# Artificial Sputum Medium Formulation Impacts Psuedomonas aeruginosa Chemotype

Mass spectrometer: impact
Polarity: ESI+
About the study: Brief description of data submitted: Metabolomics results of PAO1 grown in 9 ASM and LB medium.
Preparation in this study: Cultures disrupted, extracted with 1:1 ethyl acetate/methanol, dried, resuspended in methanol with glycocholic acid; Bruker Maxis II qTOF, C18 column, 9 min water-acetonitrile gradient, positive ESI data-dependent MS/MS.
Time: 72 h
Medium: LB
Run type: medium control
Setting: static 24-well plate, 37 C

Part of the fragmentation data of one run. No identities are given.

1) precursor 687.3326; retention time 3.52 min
[647.308 = 6%, 534.218 = 15%, 440.249 = 13%, 326.207 = 8%, 314.148 = 5%, 312.191 = 11%, 309.147 = 5%, 288.120 = 8%, 255.171 = 6%, 230.157 = 7%, 229.154 = 100%, 217.082 = 17%, 212.101 = 18%, 197.128 = 13%, 189.087 = 6%, 185.093 = 4%, 184.107 = 5%, 183.148 = 4%, 169.134 = 8%, 167.082 = 8%, 116.070 = 4%, 70.066 = 13%]

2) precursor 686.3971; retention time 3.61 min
[566.356 = 9%, 535.315 = 10%, 451.292 = 22%, 436.246 = 25%, 375.210 = 7%, 352.224 = 19%, 339.191 = 14%, 321.183 = 9%, 313.195 = 21%, 312.191 = 92%, 311.196 = 24%, 310.211 = 11%, 255.169 = 33%, 234.133 = 12%, 229.155 = 8%, 227.174 = 24%, 212.129 = 7%, 198.131 = 12%, 197.127 = 100%, 169.133 = 54%, 116.070 = 16%, 114.091 = 13%]

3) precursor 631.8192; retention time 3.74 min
[609.339 = 7%, 399.204 = 6%, 366.223 = 4%, 365.219 = 14%, 362.178 = 3%, 361.178 = 6%, 338.229 = 4%, 337.224 = 25%, 305.148 = 6%, 287.138 = 4%, 277.154 = 5%, 252.132 = 7%, 245.128 = 10%, 240.172 = 3%, 231.116 = 12%, 230.113 = 100%, 217.133 = 6%, 213.087 = 12%, 183.149 = 13%, 155.082 = 9%, 133.062 = 6%, 70.066 = 12%]

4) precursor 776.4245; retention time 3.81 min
[774.425 = 11%, 726.428 = 16%, 725.427 = 32%, 627.357 = 15%, 584.327 = 17%, 583.327 = 24%, 530.296 = 11%, 496.308 = 13%, 455.266 = 14%, 453.231 = 12%, 395.265 = 11%, 367.273 = 11%, 360.192 = 13%, 344.182 = 26%, 247.116 = 11%, 246.115 = 12%, 245.113 = 100%, 230.111 = 22%, 229.153 = 23%, 197.132 = 13%, 148.061 = 13%, 120.064 = 11%]

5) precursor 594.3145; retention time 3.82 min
[583.321 = 40%, 540.317 = 12%, 533.756 = 14%, 496.286 = 11%, 486.276 = 14%, 455.265 = 23%, 427.275 = 30%, 343.185 = 11%, 342.181 = 29%, 329.129 = 11%, 246.114 = 13%, 245.113 = 100%, 244.128 = 17%, 229.155 = 13%, 217.133 = 26%, 198.112 = 13%, 183.149 = 13%, 169.132 = 11%, 155.083 = 11%, 120.080 = 22%, 114.092 = 14%, 101.072 = 15%]

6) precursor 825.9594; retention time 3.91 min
[726.423 = 17%, 725.418 = 53%, 707.410 = 21%, 628.357 = 11%, 626.347 = 16%, 584.333 = 34%, 583.331 = 37%, 497.320 = 11%, 486.260 = 13%, 455.264 = 24%, 397.244 = 12%, 396.268 = 13%, 345.185 = 22%, 344.181 = 100%, 342.178 = 13%, 331.160 = 11%, 298.180 = 13%, 296.196 = 29%, 230.116 = 24%, 229.153 = 25%, 227.101 = 37%, 217.133 = 12%]

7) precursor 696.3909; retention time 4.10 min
[584.331 = 14%, 583.322 = 29%, 537.303 = 10%, 456.272 = 9%, 455.272 = 14%, 427.270 = 16%, 342.182 = 26%, 308.198 = 12%, 245.114 = 100%, 229.155 = 10%, 227.105 = 10%, 214.138 = 11%, 200.138 = 38%, 197.131 = 8%, 183.114 = 12%, 169.135 = 10%, 155.122 = 10%, 141.101 = 8%, 120.082 = 12%, 116.071 = 9%, 101.074 = 10%, 86.099 = 10%]

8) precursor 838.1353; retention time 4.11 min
[828.425 = 6%, 827.429 = 21%, 653.360 = 17%, 638.357 = 7%, 584.327 = 10%, 583.329 = 23%, 473.295 = 7%, 472.294 = 6%, 455.268 = 12%, 454.246 = 12%, 453.242 = 13%, 425.253 = 6%, 410.249 = 5%, 365.217 = 8%, 342.180 = 19%, 246.116 = 8%, 245.114 = 100%, 242.150 = 8%, 229.154 = 9%, 202.128 = 6%, 121.075 = 6%, 70.066 = 6%]

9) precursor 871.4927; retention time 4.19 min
[654.353 = 18%, 653.366 = 33%, 635.362 = 16%, 620.343 = 12%, 602.807 = 12%, 584.328 = 16%, 583.324 = 47%, 540.281 = 17%, 472.296 = 19%, 456.269 = 13%, 455.270 = 20%, 453.243 = 20%, 395.264 = 18%, 345.187 = 26%, 344.181 = 100%, 340.162 = 23%, 245.112 = 14%, 229.118 = 27%, 227.104 = 25%, 226.118 = 20%, 212.108 = 13%, 199.107 = 13%]

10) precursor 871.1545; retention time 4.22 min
[834.484 = 7%, 654.373 = 8%, 653.360 = 11%, 603.293 = 7%, 602.798 = 10%, 584.324 = 17%, 583.323 = 23%, 537.301 = 6%, 486.278 = 8%, 472.242 = 7%, 455.263 = 10%, 453.251 = 16%, 345.190 = 11%, 344.181 = 100%, 340.166 = 10%, 298.176 = 9%, 296.192 = 6%, 245.117 = 11%, 227.102 = 14%, 226.118 = 14%, 199.108 = 13%, 197.126 = 6%]

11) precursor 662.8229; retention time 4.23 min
[662.827 = 8%, 605.805 = 9%, 604.808 = 8%, 603.798 = 17%, 603.304 = 70%, 602.799 = 100%, 593.797 = 10%, 555.263 = 8%, 554.265 = 15%, 553.770 = 31%, 553.269 = 37%, 545.254 = 15%, 544.764 = 10%, 532.263 = 10%, 530.268 = 16%, 482.726 = 24%, 433.692 = 9%, 424.201 = 10%, 410.202 = 10%, 227.099 = 8%, 213.160 = 19%, 114.091 = 26%]

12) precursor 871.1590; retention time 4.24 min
[653.370 = 18%, 638.354 = 13%, 637.340 = 11%, 636.350 = 13%, 603.302 = 34%, 602.803 = 23%, 584.327 = 38%, 583.328 = 38%, 545.804 = 16%, 453.250 = 13%, 345.186 = 11%, 344.183 = 100%, 342.176 = 16%, 245.116 = 14%, 243.155 = 12%, 228.110 = 18%, 227.102 = 44%, 226.118 = 22%, 217.133 = 11%, 215.139 = 11%, 199.105 = 12%, 173.129 = 15%]

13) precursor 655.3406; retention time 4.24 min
[613.323 = 12%, 595.813 = 13%, 583.323 = 12%, 475.746 = 17%, 475.248 = 43%, 474.745 = 100%, 455.264 = 16%, 453.246 = 14%, 426.218 = 23%, 344.178 = 22%, 297.182 = 16%, 241.152 = 27%, 234.135 = 26%, 229.156 = 13%, 217.133 = 14%, 214.163 = 24%, 213.158 = 43%, 199.108 = 13%, 198.111 = 20%, 120.080 = 14%, 114.093 = 23%, 72.082 = 17%]

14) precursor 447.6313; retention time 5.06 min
[396.209 = 3%, 342.066 = 4%, 326.060 = 3%, 324.056 = 13%, 322.056 = 3%, 317.086 = 4%, 316.087 = 10%, 315.091 = 10%, 314.087 = 100%, 307.082 = 3%, 306.086 = 12%, 305.081 = 100%, 304.987 = 4%, 298.074 = 12%, 295.056 = 4%, 284.057 = 6%, 281.068 = 6%, 280.065 = 32%, 269.102 = 18%, 268.097 = 83%, 242.119 = 6%, 152.058 = 3%]

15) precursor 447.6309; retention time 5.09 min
[343.098 = 5%, 342.066 = 9%, 330.072 = 11%, 324.053 = 14%, 317.094 = 4%, 316.085 = 13%, 315.085 = 5%, 314.085 = 60%, 307.080 = 4%, 306.083 = 7%, 305.235 = 4%, 305.083 = 100%, 304.368 = 5%, 298.074 = 34%, 281.067 = 10%, 280.066 = 8%, 274.035 = 4%, 269.128 = 5%, 269.100 = 16%, 268.096 = 73%, 263.139 = 4%, 212.106 = 9%]

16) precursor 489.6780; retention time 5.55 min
[489.676 = 13%, 412.108 = 6%, 370.096 = 6%, 344.114 = 2%, 343.123 = 8%, 342.117 = 73%, 342.063 = 2%, 334.114 = 14%, 333.112 = 100%, 328.101 = 30%, 324.057 = 2%, 320.102 = 4%, 319.098 = 28%, 316.083 = 3%, 314.084 = 13%, 306.082 = 2%, 305.081 = 11%, 298.077 = 5%, 281.065 = 2%, 280.065 = 5%, 269.102 = 2%, 268.097 = 23%]

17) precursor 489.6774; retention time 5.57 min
[489.679 = 15%, 388.108 = 2%, 370.096 = 5%, 344.112 = 2%, 343.119 = 6%, 342.117 = 88%, 334.115 = 8%, 333.112 = 100%, 330.104 = 2%, 329.103 = 4%, 328.102 = 32%, 321.093 = 3%, 320.102 = 3%, 319.098 = 34%, 316.082 = 3%, 314.086 = 16%, 305.080 = 18%, 298.075 = 7%, 281.073 = 4%, 280.062 = 8%, 269.101 = 5%, 268.097 = 28%]

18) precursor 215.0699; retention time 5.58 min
[212.107 = 98%, 196.115 = 16%, 191.086 = 14%, 189.045 = 14%, 184.112 = 100%, 182.099 = 16%, 156.077 = 14%, 155.977 = 22%, 142.956 = 27%, 139.004 = 15%, 132.935 = 15%, 131.930 = 23%, 121.018 = 16%, 114.089 = 20%, 112.991 = 15%, 98.976 = 30%, 84.998 = 18%]

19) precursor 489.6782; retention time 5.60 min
[489.680 = 12%, 370.097 = 8%, 344.112 = 5%, 343.124 = 6%, 342.117 = 65%, 342.067 = 3%, 335.110 = 4%, 334.114 = 14%, 333.263 = 2%, 333.112 = 100%, 329.107 = 4%, 328.102 = 28%, 320.098 = 3%, 319.096 = 34%, 316.088 = 3%, 314.088 = 13%, 305.079 = 12%, 299.077 = 4%, 298.076 = 3%, 280.065 = 6%, 269.099 = 3%, 268.097 = 23%]

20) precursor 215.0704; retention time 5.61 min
[212.107 = 100%, 193.984 = 29%, 187.119 = 24%, 184.136 = 31%, 184.114 = 57%, 169.023 = 53%, 133.103 = 27%, 131.948 = 27%, 131.928 = 24%, 126.981 = 26%, 119.063 = 27%, 114.946 = 27%, 106.072 = 27%, 95.089 = 30%, 72.939 = 29%]

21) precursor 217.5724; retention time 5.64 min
[212.110 = 90%, 200.110 = 79%, 194.909 = 48%, 190.088 = 54%, 189.119 = 54%, 188.107 = 85%, 187.074 = 49%, 184.109 = 95%, 178.964 = 50%, 173.960 = 48%, 172.118 = 56%, 162.086 = 98%, 157.088 = 85%, 155.040 = 56%, 149.136 = 46%, 147.083 = 46%, 118.926 = 96%, 107.049 = 49%, 98.977 = 100%, 92.903 = 52%, 86.098 = 48%, 74.933 = 63%]

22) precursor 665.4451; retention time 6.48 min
[665.445 = 100%, 663.420 = 1%, 622.336 = 1%, 616.317 = 1%, 615.017 = 1%, 603.321 = 1%, 603.270 = 1%, 522.132 = 1%, 520.145 = 1%, 493.131 = 1%, 488.987 = 1%, 399.141 = 1%, 397.043 = 1%, 365.035 = 1%, 309.050 = 1%, 271.101 = 1%, 192.075 = 1%, 162.997 = 1%, 115.037 = 1%, 97.064 = 1%]

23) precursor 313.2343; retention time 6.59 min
[313.236 = 100%, 268.099 = 8%, 240.091 = 4%, 235.170 = 4%, 196.006 = 4%, 177.021 = 3%, 172.209 = 3%, 172.077 = 4%, 170.189 = 4%, 168.936 = 6%, 165.118 = 3%, 163.054 = 3%, 161.132 = 4%, 161.094 = 4%, 161.012 = 5%, 160.083 = 6%, 159.069 = 4%, 156.097 = 4%, 149.059 = 4%, 140.077 = 4%, 132.047 = 4%, 89.058 = 5%]

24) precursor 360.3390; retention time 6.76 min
[360.339 = 100%, 325.372 = 15%, 324.365 = 43%, 299.156 = 5%, 279.214 = 4%, 260.958 = 4%, 258.960 = 5%, 232.099 = 5%, 222.175 = 4%, 220.183 = 13%, 215.046 = 5%, 213.184 = 6%, 202.218 = 4%, 191.103 = 4%, 187.223 = 10%, 186.222 = 19%, 184.207 = 21%, 177.942 = 5%, 124.085 = 4%, 109.100 = 5%, 104.992 = 5%, 97.064 = 5%]

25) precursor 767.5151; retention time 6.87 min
[767.512 = 100%, 750.723 = 2%, 746.485 = 1%, 550.313 = 1%, 507.618 = 1%, 507.254 = 1%, 472.747 = 1%, 469.873 = 1%, 442.350 = 2%, 427.276 = 1%, 418.165 = 1%, 417.264 = 2%, 414.987 = 1%, 351.147 = 1%, 310.308 = 1%, 279.232 = 1%, 279.130 = 1%, 263.250 = 2%, 218.078 = 1%, 204.089 = 1%, 189.073 = 2%, 99.093 = 1%]

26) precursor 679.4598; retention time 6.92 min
[679.459 = 100%, 558.427 = 1%, 532.126 = 1%, 421.229 = 1%, 403.288 = 1%, 401.100 = 1%, 359.205 = 1%, 359.151 = 1%, 356.239 = 1%, 324.034 = 1%, 277.182 = 1%, 260.114 = 1%, 244.129 = 1%, 224.130 = 1%, 221.116 = 1%, 217.080 = 1%, 179.070 = 1%, 177.076 = 1%, 176.066 = 1%, 139.112 = 1%, 134.090 = 1%, 84.081 = 1%]

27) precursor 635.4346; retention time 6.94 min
[635.433 = 100%, 504.296 = 1%, 365.136 = 1%, 193.077 = 1%]

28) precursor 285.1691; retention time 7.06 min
[268.103 = 5%, 240.238 = 5%, 203.094 = 12%, 200.069 = 3%, 186.054 = 7%, 184.029 = 3%, 180.073 = 3%, 154.004 = 9%, 153.003 = 8%, 140.002 = 3%, 138.013 = 3%, 137.008 = 42%, 135.080 = 3%, 123.118 = 3%, 123.011 = 6%, 122.014 = 15%, 121.013 = 100%, 118.999 = 12%, 117.000 = 3%, 115.111 = 3%, 105.982 = 4%, 101.061 = 4%]

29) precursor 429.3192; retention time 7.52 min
[429.319 = 100%, 387.106 = 4%, 312.295 = 14%, 311.291 = 31%, 283.221 = 5%, 270.184 = 4%, 269.172 = 5%, 211.054 = 7%, 203.105 = 4%, 201.124 = 4%, 183.101 = 4%, 183.020 = 4%, 153.053 = 5%, 136.922 = 4%]

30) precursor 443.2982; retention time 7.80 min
[443.298 = 100%, 405.310 = 2%, 397.246 = 2%, 317.142 = 2%, 251.094 = 3%, 239.238 = 3%, 233.122 = 2%, 229.073 = 2%, 228.232 = 3%, 211.063 = 3%, 195.122 = 4%, 192.948 = 3%, 177.110 = 4%, 175.110 = 3%, 167.106 = 2%, 167.006 = 3%, 162.099 = 2%, 162.057 = 4%, 156.114 = 3%, 149.134 = 3%, 139.073 = 2%, 137.098 = 4%]

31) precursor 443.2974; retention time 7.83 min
[443.298 = 100%, 430.295 = 2%, 415.292 = 2%, 402.191 = 2%, 397.295 = 4%, 329.158 = 2%, 311.182 = 2%, 261.121 = 2%, 245.130 = 2%, 243.145 = 2%, 201.149 = 2%, 195.126 = 2%, 192.960 = 2%, 181.081 = 2%, 169.088 = 2%, 164.920 = 2%, 159.008 = 2%, 157.086 = 4%, 155.082 = 2%, 147.117 = 2%, 108.089 = 3%, 91.127 = 2%]

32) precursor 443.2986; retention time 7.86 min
[443.299 = 100%, 403.107 = 6%, 365.185 = 5%, 363.253 = 8%, 337.138 = 6%, 263.079 = 5%, 234.071 = 6%, 222.957 = 6%, 184.070 = 6%, 175.110 = 5%, 167.108 = 5%, 165.051 = 5%, 163.111 = 6%, 154.931 = 5%, 154.025 = 6%, 143.106 = 6%, 143.068 = 7%, 139.073 = 5%, 133.101 = 5%, 123.043 = 5%, 107.047 = 6%, 101.063 = 5%]

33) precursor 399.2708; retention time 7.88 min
[399.272 = 100%, 335.111 = 5%, 323.210 = 4%, 312.174 = 5%, 303.158 = 4%, 283.261 = 3%, 237.108 = 5%, 233.096 = 3%, 213.058 = 4%, 209.074 = 4%, 197.081 = 4%, 195.994 = 5%, 193.086 = 4%, 177.124 = 4%, 175.148 = 4%, 175.110 = 4%, 164.931 = 4%, 150.022 = 5%, 127.077 = 3%, 125.004 = 6%, 112.050 = 3%, 102.056 = 4%]

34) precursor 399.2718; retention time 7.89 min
[399.270 = 100%, 311.302 = 2%, 264.269 = 2%, 259.133 = 2%, 253.102 = 2%, 231.124 = 3%, 184.080 = 3%, 138.127 = 3%, 123.082 = 2%, 107.085 = 3%, 97.100 = 3%, 95.086 = 3%, 82.943 = 2%, 81.071 = 4%]

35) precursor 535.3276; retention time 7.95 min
[535.323 = 100%, 533.357 = 6%, 533.324 = 10%, 498.283 = 7%, 497.285 = 13%, 449.218 = 8%, 425.309 = 8%, 419.235 = 8%, 364.178 = 6%, 363.170 = 24%, 353.815 = 6%, 343.200 = 6%, 307.110 = 17%, 301.079 = 6%, 237.112 = 7%, 228.097 = 6%, 207.102 = 6%, 146.943 = 6%, 140.045 = 8%, 130.090 = 6%, 120.079 = 7%, 103.051 = 6%]

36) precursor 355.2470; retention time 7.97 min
[355.246 = 100%, 324.326 = 6%, 277.252 = 5%, 214.116 = 5%, 186.216 = 7%, 171.941 = 7%, 169.100 = 5%, 142.989 = 5%, 141.089 = 6%, 137.131 = 11%, 99.062 = 5%, 85.031 = 7%]

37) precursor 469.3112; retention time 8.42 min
[469.316 = 100%, 427.822 = 5%, 427.324 = 6%, 382.272 = 6%, 370.137 = 5%, 328.359 = 4%, 327.341 = 4%, 291.142 = 5%, 272.928 = 5%, 242.199 = 5%, 225.063 = 6%, 223.093 = 8%, 216.985 = 4%, 177.088 = 5%, 155.144 = 6%, 155.062 = 5%, 151.111 = 5%, 126.066 = 4%, 119.048 = 5%, 97.066 = 5%, 84.081 = 6%, 83.085 = 4%]

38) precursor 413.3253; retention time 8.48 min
[413.328 = 100%, 411.303 = 6%, 411.170 = 6%, 408.862 = 7%, 371.165 = 14%, 355.155 = 6%, 343.375 = 6%, 322.262 = 7%, 320.266 = 10%, 300.187 = 9%, 225.106 = 6%, 223.088 = 5%, 205.089 = 7%, 191.179 = 6%, 184.072 = 9%, 179.065 = 6%, 167.004 = 6%, 155.113 = 6%, 155.013 = 6%, 142.968 = 7%, 99.081 = 6%, 91.054 = 7%]

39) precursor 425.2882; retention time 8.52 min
[425.288 = 100%, 343.218 = 5%, 327.082 = 5%, 326.962 = 5%, 317.162 = 5%, 312.363 = 6%, 301.144 = 14%, 295.113 = 7%, 253.106 = 5%, 244.137 = 6%, 189.017 = 12%, 185.079 = 5%, 184.071 = 8%, 171.006 = 11%, 164.068 = 5%, 163.110 = 7%, 149.025 = 9%, 139.113 = 5%, 127.109 = 5%, 124.122 = 5%, 99.042 = 5%, 93.069 = 5%]

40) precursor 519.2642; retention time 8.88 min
[519.259 = 100%, 517.409 = 7%, 517.363 = 11%, 516.327 = 4%, 435.312 = 5%, 419.239 = 5%, 389.298 = 4%, 364.171 = 4%, 362.242 = 4%, 339.294 = 5%, 337.163 = 4%, 283.120 = 6%, 251.059 = 6%, 239.126 = 5%, 231.098 = 4%, 194.119 = 4%, 136.061 = 4%, 136.046 = 4%, 121.069 = 4%, 97.064 = 6%, 95.086 = 6%, 93.069 = 6%]

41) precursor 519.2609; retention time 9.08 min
[519.262 = 100%, 517.448 = 4%, 517.382 = 5%, 503.300 = 4%, 450.249 = 5%, 420.244 = 7%, 371.164 = 8%, 353.187 = 6%, 319.150 = 4%, 293.173 = 4%, 283.070 = 4%, 282.051 = 4%, 269.147 = 4%, 259.127 = 4%, 238.112 = 5%, 235.136 = 6%, 215.122 = 5%, 203.172 = 4%, 167.031 = 4%, 151.036 = 5%, 137.056 = 4%, 123.040 = 4%]

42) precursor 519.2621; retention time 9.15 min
[519.261 = 100%, 515.243 = 4%, 501.863 = 4%, 388.314 = 3%, 388.140 = 3%, 381.303 = 3%, 337.175 = 3%, 335.203 = 3%, 308.116 = 4%, 302.074 = 3%, 271.144 = 3%, 269.137 = 3%, 266.292 = 3%, 251.127 = 5%, 184.072 = 3%, 162.912 = 3%, 159.116 = 3%, 151.144 = 3%, 151.084 = 3%, 133.081 = 3%, 133.057 = 3%, 95.084 = 3%]

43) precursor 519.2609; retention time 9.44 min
[519.262 = 100%, 517.398 = 3%, 517.361 = 3%, 476.287 = 2%, 405.330 = 2%, 363.185 = 4%, 325.847 = 2%, 309.114 = 2%, 307.115 = 2%, 277.140 = 2%, 265.136 = 2%, 255.120 = 3%, 233.088 = 2%, 223.070 = 2%, 222.182 = 2%, 183.063 = 2%, 181.109 = 2%, 179.061 = 2%, 173.050 = 2%, 123.042 = 2%, 102.058 = 2%, 101.069 = 2%]

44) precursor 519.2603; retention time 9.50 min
[519.263 = 100%, 479.107 = 2%, 459.077 = 2%, 399.254 = 2%, 389.297 = 2%, 385.288 = 3%, 352.105 = 2%, 319.681 = 2%, 311.145 = 2%, 308.114 = 2%, 301.206 = 2%, 298.339 = 2%, 291.160 = 2%, 279.163 = 2%, 257.036 = 2%, 241.111 = 2%, 211.092 = 2%, 181.157 = 2%, 179.101 = 2%]

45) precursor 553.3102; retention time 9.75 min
[553.306 = 100%, 551.635 = 34%, 551.394 = 4%, 551.280 = 5%, 550.633 = 7%, 443.293 = 4%, 441.178 = 4%, 420.235 = 3%, 419.234 = 10%, 364.176 = 6%, 363.175 = 20%, 333.206 = 3%, 307.111 = 7%, 288.189 = 3%, 271.144 = 3%, 271.079 = 3%, 236.126 = 8%, 209.081 = 7%, 208.130 = 6%, 137.137 = 3%, 130.052 = 3%, 97.065 = 3%]

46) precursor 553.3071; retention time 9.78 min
[553.305 = 100%, 551.632 = 25%, 551.391 = 5%, 550.628 = 4%, 511.296 = 2%, 421.219 = 2%, 419.235 = 4%, 391.281 = 6%, 365.175 = 3%, 363.172 = 5%, 327.352 = 2%, 307.112 = 5%, 271.121 = 3%, 270.192 = 3%, 254.114 = 2%, 251.044 = 4%, 249.110 = 3%, 236.129 = 4%, 183.061 = 2%, 164.079 = 2%, 103.041 = 2%, 97.067 = 2%]

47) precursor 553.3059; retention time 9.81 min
[553.304 = 100%, 551.633 = 60%, 551.391 = 11%, 550.625 = 12%, 493.239 = 7%, 475.301 = 8%, 473.324 = 9%, 420.240 = 7%, 419.235 = 14%, 413.270 = 16%, 392.288 = 9%, 391.280 = 16%, 363.175 = 48%, 349.211 = 6%, 311.151 = 6%, 308.113 = 8%, 307.110 = 30%, 216.850 = 7%, 206.116 = 6%, 165.051 = 7%, 123.118 = 7%, 80.053 = 7%]

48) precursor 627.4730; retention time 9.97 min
[627.474 = 40%, 544.911 = 1%, 543.900 = 4%, 528.901 = 1%, 527.901 = 1%, 526.891 = 3%, 525.895 = 8%, 515.346 = 1%, 378.282 = 8%, 377.280 = 30%, 363.177 = 1%, 334.239 = 2%, 310.267 = 4%, 309.261 = 30%, 308.258 = 100%, 234.193 = 4%, 233.190 = 14%, 196.133 = 3%, 177.130 = 1%, 154.130 = 1%, 121.064 = 1%, 102.055 = 5%]

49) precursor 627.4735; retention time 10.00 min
[627.473 = 38%, 625.319 = 1%, 527.891 = 1%, 526.904 = 1%, 525.894 = 3%, 515.351 = 1%, 379.286 = 1%, 378.281 = 12%, 377.281 = 44%, 335.246 = 1%, 334.240 = 1%, 310.264 = 5%, 309.261 = 25%, 308.258 = 100%, 234.194 = 2%, 233.190 = 13%, 196.134 = 3%, 127.088 = 1%, 102.056 = 5%, 58.068 = 1%]

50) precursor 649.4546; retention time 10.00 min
[649.456 = 100%, 647.474 = 3%, 647.437 = 3%, 647.394 = 3%, 612.384 = 2%, 561.931 = 3%, 544.900 = 2%, 543.906 = 3%, 526.907 = 2%, 525.896 = 5%, 443.307 = 2%, 330.242 = 8%, 322.138 = 2%, 265.272 = 2%, 263.135 = 2%, 255.149 = 2%, 240.086 = 2%, 225.127 = 2%, 181.087 = 1%, 173.079 = 2%, 169.072 = 2%, 161.081 = 1%]

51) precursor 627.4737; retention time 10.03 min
[627.480 = 28%, 562.922 = 5%, 561.916 = 7%, 545.906 = 6%, 544.906 = 9%, 543.911 = 23%, 527.890 = 8%, 526.896 = 24%, 525.896 = 56%, 519.280 = 5%, 457.317 = 7%, 378.283 = 13%, 377.280 = 41%, 310.270 = 7%, 309.262 = 19%, 308.258 = 100%, 307.149 = 6%, 233.189 = 20%, 209.076 = 7%, 196.136 = 6%, 102.096 = 6%, 102.056 = 13%]

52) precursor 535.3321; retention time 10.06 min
[533.377 = 2%, 498.285 = 12%, 497.281 = 55%, 475.297 = 5%, 441.218 = 7%, 420.239 = 6%, 419.234 = 35%, 381.183 = 3%, 365.178 = 3%, 364.175 = 21%, 363.172 = 100%, 308.112 = 9%, 307.109 = 37%, 299.305 = 3%, 295.118 = 2%, 283.286 = 2%, 282.279 = 15%, 281.294 = 5%, 252.083 = 2%, 252.052 = 2%, 251.047 = 18%, 223.097 = 2%]

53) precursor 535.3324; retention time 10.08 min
[498.280 = 11%, 497.367 = 3%, 497.277 = 73%, 497.107 = 2%, 476.299 = 5%, 475.300 = 13%, 441.217 = 5%, 421.243 = 4%, 420.237 = 14%, 419.235 = 37%, 365.179 = 4%, 364.176 = 28%, 363.259 = 2%, 363.172 = 100%, 308.112 = 7%, 307.110 = 57%, 299.308 = 4%, 283.282 = 3%, 282.280 = 21%, 281.293 = 4%, 251.046 = 17%, 101.067 = 2%]

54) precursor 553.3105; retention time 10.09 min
[553.311 = 7%, 551.634 = 35%, 550.634 = 4%, 510.279 = 8%, 497.285 = 7%, 493.316 = 4%, 476.292 = 5%, 475.302 = 6%, 420.247 = 9%, 419.235 = 38%, 365.179 = 4%, 364.178 = 35%, 363.172 = 100%, 308.115 = 7%, 307.110 = 39%, 251.045 = 16%, 243.062 = 4%, 193.085 = 5%, 183.065 = 5%, 157.062 = 5%, 123.040 = 6%, 79.024 = 5%]

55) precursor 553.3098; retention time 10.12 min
[553.305 = 15%, 551.631 = 58%, 511.296 = 9%, 510.282 = 6%, 475.293 = 21%, 420.236 = 14%, 419.235 = 55%, 413.323 = 5%, 364.175 = 25%, 363.172 = 100%, 337.855 = 6%, 308.111 = 20%, 307.111 = 45%, 282.276 = 8%, 251.049 = 28%, 199.097 = 6%, 193.077 = 6%, 183.065 = 5%, 161.070 = 6%, 123.080 = 6%, 111.118 = 6%, 93.072 = 5%]

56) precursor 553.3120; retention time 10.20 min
[551.637 = 16%, 551.513 = 2%, 550.641 = 6%, 475.295 = 11%, 474.350 = 3%, 471.369 = 3%, 419.234 = 28%, 409.260 = 3%, 364.177 = 21%, 363.173 = 100%, 347.157 = 3%, 313.285 = 2%, 308.114 = 7%, 307.110 = 35%, 299.305 = 3%, 252.996 = 2%, 251.086 = 2%, 251.047 = 26%, 221.153 = 3%, 165.095 = 5%, 81.059 = 3%, 69.070 = 3%]

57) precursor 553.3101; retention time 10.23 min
[553.303 = 3%, 551.629 = 19%, 550.637 = 3%, 515.262 = 4%, 476.303 = 10%, 475.301 = 5%, 471.367 = 3%, 420.241 = 9%, 419.237 = 23%, 365.175 = 3%, 364.175 = 25%, 363.171 = 100%, 308.116 = 9%, 307.108 = 28%, 295.275 = 4%, 288.203 = 4%, 282.281 = 4%, 251.046 = 22%, 182.089 = 3%, 137.064 = 3%, 105.080 = 3%, 79.022 = 6%]

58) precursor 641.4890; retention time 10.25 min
[641.491 = 34%, 639.489 = 2%, 639.448 = 2%, 639.417 = 2%, 457.310 = 3%, 392.300 = 4%, 391.294 = 19%, 335.247 = 5%, 334.239 = 21%, 265.112 = 2%, 236.173 = 2%, 234.193 = 9%, 233.190 = 100%, 197.084 = 2%, 195.096 = 2%, 177.126 = 6%, 166.098 = 4%, 123.101 = 2%, 123.082 = 3%, 121.068 = 4%, 103.052 = 2%, 102.056 = 45%]

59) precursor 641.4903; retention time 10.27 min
[641.495 = 25%, 639.504 = 4%, 560.420 = 3%, 541.451 = 4%, 392.294 = 11%, 391.299 = 26%, 381.183 = 5%, 335.246 = 5%, 334.239 = 16%, 313.280 = 3%, 313.121 = 5%, 264.121 = 4%, 234.195 = 23%, 233.190 = 100%, 177.127 = 4%, 163.113 = 4%, 136.061 = 3%, 135.112 = 4%, 123.119 = 3%, 120.082 = 3%, 103.059 = 6%, 102.055 = 33%]

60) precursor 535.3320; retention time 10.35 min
[498.284 = 3%, 497.282 = 20%, 476.303 = 4%, 475.293 = 8%, 441.216 = 4%, 420.239 = 9%, 419.235 = 22%, 365.176 = 5%, 364.176 = 26%, 363.173 = 100%, 327.338 = 2%, 309.117 = 2%, 308.116 = 7%, 307.109 = 58%, 299.305 = 3%, 283.285 = 5%, 282.278 = 24%, 281.295 = 4%, 280.264 = 2%, 252.050 = 4%, 251.047 = 25%, 124.055 = 2%]
